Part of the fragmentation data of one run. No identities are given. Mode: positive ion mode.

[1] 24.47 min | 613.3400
(595.1709, 100),
(596.2431, 34),
(495.1276, 26),
(567.1376, 26),
(551.2296, 23),
(470.4459, 23),
(493.4433, 19),
(481.2969, 18),
(550.2540, 17),
(569.1106, 17),
(449.2272, 16),
(480.2218, 15),
(559.9709, 15),
(410.2331, 15)

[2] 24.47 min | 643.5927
(625.1044, 100),
(598.0468, 48),
(597.2148, 45),
(606.8803, 40),
(506.2701, 33),
(626.1069, 33),
(508.5667, 32),
(611.1565, 31),
(515.5428, 28),
(599.0134, 28),
(593.7846, 26),
(315.2661, 25),
(332.2290, 23),
(362.0941, 23)

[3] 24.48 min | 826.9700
(808.4746, 100),
(782.8470, 47),
(745.2278, 37),
(461.0676, 35),
(739.2215, 30),
(578.1180, 30),
(809.2251, 30),
(350.7607, 26),
(692.0627, 23),
(765.0399, 23),
(347.2396, 21),
(792.0621, 20),
(345.2667, 19),
(717.9995, 18)

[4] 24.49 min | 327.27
(309.1796, 100),
(310.1068, 20),
(281.1010, 20),
(299.0979, 10),
(295.1831, 9),
(199.1115, 9),
(283.0922, 9),
(285.1369, 8),
(228.1152, 8),
(291.3033, 7),
(269.2006, 7),
(213.1975, 7),
(267.3035, 6),
(215.2019, 5)

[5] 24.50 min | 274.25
(256.0938, 100),
(257.1597, 64),
(232.1740, 27),
(247.2014, 24),
(230.1754, 23),
(228.0995, 21),
(231.1745, 20),
(196.0816, 18),
(259.0651, 18),
(242.1689, 16),
(216.2071, 13),
(215.0968, 12),
(191.1350, 12),
(246.1657, 11)

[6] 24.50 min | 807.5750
(789.2716, 100),
(798.2833, 54),
(738.4879, 33),
(651.2929, 22),
(748.4696, 20),
(459.4641, 16),
(597.0306, 16),
(415.0291, 14),
(489.9854, 14),
(550.8987, 14),
(749.3900, 13),
(650.3432, 13),
(763.8051, 11),
(727.0945, 11)

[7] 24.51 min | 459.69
(441.2014, 100),
(442.1882, 38),
(415.0458, 23),
(423.2599, 12),
(424.2940, 10),
(416.2310, 9),
(313.0850, 8),
(343.2290, 7),
(413.4007, 7),
(391.1501, 5),
(402.3370, 5),
(312.3626, 5),
(451.7895, 5),
(414.2755, 5)

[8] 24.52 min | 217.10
(199.0731, 100),
(175.0641, 84),
(176.0115, 68),
(189.1326, 56),
(200.0407, 50),
(174.1673, 45),
(202.0266, 42),
(188.1134, 41),
(173.1027, 39),
(156.8819, 32),
(187.2234, 28),
(160.9979, 21),
(197.9478, 17),
(203.7619, 17)

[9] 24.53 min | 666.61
(648.1201, 100),
(648.7614, 52),
(551.0394, 31),
(621.2183, 27),
(566.2020, 25),
(649.4456, 21),
(619.8106, 17),
(666.6017, 16),
(613.3862, 16),
(437.6738, 15),
(560.3516, 14),
(475.4089, 14),
(288.0681, 14),
(406.8247, 13)

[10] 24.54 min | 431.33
(413.2023, 100),
(387.3051, 12),
(414.1443, 11),
(371.3592, 11),
(385.2137, 6),
(389.6527, 4),
(403.0079, 4),
(398.9809, 4),
(331.1852, 4),
(372.2940, 3),
(363.9319, 3),
(388.1610, 3),
(351.3463, 3),
(373.3221, 3)

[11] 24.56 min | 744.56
(726.3807, 100),
(708.3047, 35),
(702.3527, 27),
(685.2819, 26),
(727.2065, 22),
(690.2166, 22),
(533.0599, 18),
(417.7296, 17),
(427.0115, 17),
(488.5142, 14),
(703.3351, 14),
(621.2184, 14),
(423.7293, 13),
(475.1002, 12)

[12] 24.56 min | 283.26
(265.1367, 100),
(266.0899, 21),
(247.1270, 18),
(255.2397, 14),
(237.2024, 13),
(223.1556, 11),
(242.1841, 11),
(239.8880, 10),
(224.0149, 9),
(237.9899, 9),
(201.1368, 8),
(196.1113, 8),
(239.0768, 7),
(134.8756, 7)

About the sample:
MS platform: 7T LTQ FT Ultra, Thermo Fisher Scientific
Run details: run type: pooled QC; method: reverse phase LC, positive ESI, FT-ICR
Study: MetaboLights MTBLS281 - GNPS Sponge exhalent seawater contains a unique chemical profile of dissolved organic matter
